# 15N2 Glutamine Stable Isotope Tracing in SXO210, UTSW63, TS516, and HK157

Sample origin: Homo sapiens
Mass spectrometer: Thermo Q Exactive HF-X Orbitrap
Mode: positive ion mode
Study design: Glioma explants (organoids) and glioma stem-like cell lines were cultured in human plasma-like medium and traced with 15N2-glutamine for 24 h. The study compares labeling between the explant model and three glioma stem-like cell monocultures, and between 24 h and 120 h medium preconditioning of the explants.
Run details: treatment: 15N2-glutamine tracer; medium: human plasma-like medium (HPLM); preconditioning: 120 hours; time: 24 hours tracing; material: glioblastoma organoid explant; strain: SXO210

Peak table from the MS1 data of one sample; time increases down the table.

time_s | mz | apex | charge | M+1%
715 | 220.925 | 3.3e4 | - | -
718 | 104.071 | 1.4e6 | - | -
718 | 171.113 | 1.0e6 | - | -
718 | 90.091 | 7.5e5 | - | -
718 | 204.123 | 5.2e5 | - | -
718 | 162.112 | 4.8e5 | - | -
718 | 104.107 | 3.9e5 | - | -
718 | 133.080 | 3.3e5 | 1 | 8
718 | 137.045 | 1.2e5 | - | -
718 | 127.050 | 9.8e4 | - | -
718 | 129.066 | 9.7e4 | - | -
718 | 130.050 | 6.5e4 | - | -
718 | 118.063 | 4.6e4 | - | -
718 | 141.066 | 4.5e4 | - | -
718 | 85.041 | 4.1e4 | - | -
719 | 148.060 | 2.0e5 | - | -
719 | 149.070 | 1.9e5 | - | -
719 | 126.022 | 1.8e5 | - | -
719 | 131.047 | 1.1e5 | - | -
719 | 349.017 | 7.8e4 | - | -
719 | 80.948 | 5.6e4 | - | -
722 | 74.097 | 1.0e6 | - | -
722 | 212.098 | 1.6e5 | - | -
722 | 212.100 | 1.1e5 | - | -
722 | 118.084 | 6.0e4 | - | -
726 | 149.023 | 7.3e5 | - | -
726 | 212.105 | 5.0e4 | - | -
726 | 386.151 | 4.9e4 | - | -
726 | 150.116 | 3.4e4 | - | -
733 | 106.086 | 1.4e6 | - | -
733 | 212.154 | 4.6e4 | - | -
735 | 162.112 | 3.1e5 | - | -
735 | 204.123 | 3.1e5 | - | -
735 | 246.181 | 2.8e5 | 1 | 17
735 | 349.017 | 1.3e5 | - | -
735 | 127.050 | 1.0e5 | - | -
735 | 129.066 | 9.9e4 | - | -
735 | 225.206 | 9.0e4 | - | -
735 | 149.070 | 8.1e4 | - | -
735 | 148.060 | 8.0e4 | - | -
735 | 137.046 | 7.6e4 | - | -
735 | 130.050 | 7.2e4 | - | -
735 | 126.022 | 6.5e4 | - | -
735 | 141.066 | 6.1e4 | - | -
735 | 258.109 | 5.1e4 | - | -
736 | 212.101 | 1.7e5 | - | -
736 | 122.079 | 1.3e5 | - | -
736 | 114.073 | 9.5e4 | - | -
736 | 146.081 | 6.2e4 | - | -
736 | 96.922 | 4.9e4 | - | -
736 | 232.979 | 4.7e4 | - | -
736 | 101.060 | 4.3e4 | - | -
736 | 131.047 | 4.2e4 | - | -
736 | 115.070 | 3.9e4 | - | -
736 | 200.863 | 3.8e4 | - | -
736 | 386.154 | 3.6e4 | - | -
736 | 164.128 | 3.3e4 | - | -
737 | 74.097 | 1.4e6 | - | -
739 | 212.100 | 2.4e5 | - | -
739 | 502.372 | 9.4e4 | - | -
744 | 212.089 | 1.1e5 | - | -
745 | 79.990 | 2.6e5 | - | -
745 | 194.084 | 6.5e4 | - | -
746 | 186.034 | 1.3e6 | - | -
746 | 130.086 | 8.6e5 | 1 | 4
746 | 84.081 | 7.6e5 | 1 | 7
746 | 110.071 | 3.9e5 | - | -
746 | 121.065 | 6.2e4 | - | -
746 | 164.128 | 5.4e4 | - | -
746 | 222.055 | 5.1e4 | - | -
746 | 206.066 | 4.8e4 | - | -
746 | 212.071 | 4.6e4 | - | -
746 | 82.065 | 3.7e4 | - | -
746 | 94.065 | 3.6e4 | - | -
746 | 95.043 | 3.4e4 | - | -
748 | 149.023 | 1.2e6 | - | -
748 | 209.041 | 3.0e5 | - | -
748 | 308.090 | 2.9e5 | - | -
748 | 225.207 | 1.1e5 | - | -
748 | 167.034 | 1.1e5 | - | -
748 | 165.051 | 1.0e5 | - | -
748 | 322.077 | 5.1e4 | - | -
748 | 222.083 | 4.8e4 | - | -
748 | 212.121 | 4.4e4 | - | -
748 | 197.017 | 4.1e4 | - | -
748 | 388.253 | 4.1e4 | - | -
748 | 230.175 | 3.7e4 | - | -
748 | 257.967 | 3.6e4 | - | -
748 | 95.078 | 3.3e4 | - | -
748 | 101.060 | 3.3e4 | - | -
750 | 186.034 | 1.1e6 | - | -
750 | 166.107 | 2.5e5 | - | -
750 | 78.956 | 2.2e5 | - | -
750 | 122.079 | 1.5e5 | - | -
750 | 448.116 | 8.6e4 | - | -
750 | 170.096 | 5.3e4 | - | -
750 | 372.104 | 4.8e4 | - | -
750 | 107.090 | 4.2e4 | - | -
750 | 213.123 | 4.1e4 | - | -
750 | 182.190 | 3.6e4 | - | -
750 | 256.983 | 3.5e4 | - | -
751 | 162.112 | 3.0e5 | - | -
751 | 204.123 | 1.4e5 | - | -
751 | 133.080 | 9.7e4 | - | -
751 | 172.152 | 7.1e4 | - | -
751 | 170.117 | 5.2e4 | - | -
751 | 98.071 | 4.1e4 | - | -
751 | 179.063 | 3.8e4 | - | -
751 | 296.102 | 3.3e4 | - | -
751 | 85.041 | 3.3e4 | - | -
752 | 346.981 | 4.0e4 | - | -
752 | 118.065 | 3.8e4 | - | -
753 | 429.087 | 5.3e5 | 1 | 34
753 | 170.129 | 1.2e5 | - | -
753 | 383.217 | 1.1e5 | - | -
753 | 212.153 | 1.0e5 | - | -
753 | 338.884 | 6.9e4 | - | -
753 | 382.043 | 5.4e4 | - | -
753 | 166.086 | 4.0e4 | - | -
753 | 239.027 | 3.8e4 | - | -
753 | 220.925 | 3.6e4 | - | -
753 | 330.072 | 3.4e4 | - | -
753 | 283.175 | 3.3e4 | - | -
754 | 122.082 | 4.4e5 | - | -
754 | 186.123 | 3.0e5 | - | -
754 | 212.098 | 2.9e5 | - | -
754 | 104.107 | 2.2e5 | - | -
754 | 405.198 | 1.5e5 | - | -
754 | 122.057 | 1.4e5 | - | -
754 | 212.039 | 1.1e5 | - | -
754 | 175.113 | 9.0e4 | - | -
754 | 148.097 | 8.5e4 | - | -
754 | 195.122 | 8.5e4 | - | -
754 | 372.071 | 6.8e4 | - | -
754 | 180.086 | 5.9e4 | - | -
754 | 91.095 | 4.3e4 | - | -
754 | 300.201 | 3.8e4 | - | -
754 | 123.078 | 3.7e4 | - | -
759 | 122.056 | 1.3e5 | - | -
759 | 87.055 | 8.5e4 | - | -
759 | 124.039 | 7.5e4 | - | -
759 | 359.028 | 5.8e4 | - | -
759 | 344.227 | 5.5e4 | - | -
759 | 94.065 | 3.9e4 | - | -
759 | 246.997 | 3.9e4 | - | -
759 | 178.986 | 3.8e4 | - | -
760 | 171.149 | 1.3e6 | - | -
760 | 114.091 | 6.7e5 | 1 | 6
760 | 212.100 | 2.2e5 | - | -
760 | 96.044 | 8.8e4 | - | -
760 | 212.120 | 4.7e4 | - | -
760 | 250.038 | 4.6e4 | - | -
760 | 238.128 | 3.9e4 | - | -
761 | 176.116 | 2.3e5 | - | -
761 | 313.142 | 1.9e5 | - | -
761 | 452.880 | 1.5e5 | - | -
761 | 165.051 | 1.2e5 | - | -
761 | 104.992 | 6.9e4 | - | -
761 | 322.910 | 6.6e4 | - | -
761 | 386.206 | 6.1e4 | - | -
761 | 155.081 | 4.5e4 | - | -
761 | 115.087 | 3.8e4 | - | -
761 | 263.087 | 3.5e4 | - | -
763 | 355.069 | 2.1e5 | - | -
763 | 225.207 | 2.0e5 | - | -
763 | 311.133 | 1.4e5 | - | -
763 | 70.065 | 9.5e4 | - | -
763 | 157.080 | 9.1e4 | - | -
763 | 212.164 | 8.5e4 | - | -
763 | 246.181 | 8.2e4 | - | -
763 | 421.173 | 7.3e4 | - | -
763 | 158.081 | 7.0e4 | - | -
763 | 387.150 | 6.6e4 | - | -
763 | 340.950 | 5.5e4 | - | -
763 | 332.047 | 5.3e4 | - | -
763 | 236.149 | 5.3e4 | - | -
763 | 165.113 | 5.2e4 | - | -
763 | 175.109 | 5.1e4 | - | -
763 | 175.100 | 5.0e4 | - | -
763 | 420.318 | 4.0e4 | - | -
763 | 452.321 | 3.8e4 | - | -
763 | 162.076 | 3.8e4 | - | -
763 | 377.229 | 3.6e4 | - | -
763 | 80.948 | 3.5e4 | - | -
766 | 130.097 | 3.4e5 | - | -
766 | 122.077 | 1.3e5 | - | -
766 | 175.131 | 1.1e5 | - | -
766 | 197.101 | 6.8e4 | - | -
766 | 346.009 | 6.3e4 | - | -
766 | 370.982 | 5.0e4 | - | -
766 | 249.123 | 4.3e4 | - | -
766 | 317.934 | 4.1e4 | - | -
766 | 432.279 | 4.1e4 | - | -
766 | 371.119 | 4.1e4 | - | -
766 | 339.970 | 3.5e4 | - | -
766 | 96.057 | 3.5e4 | - | -
766 | 150.147 | 3.3e4 | - | -
767 | 313.113 | 5.7e4 | - | -
767 | 223.081 | 4.5e4 | - | -
767 | 213.123 | 4.1e4 | - | -
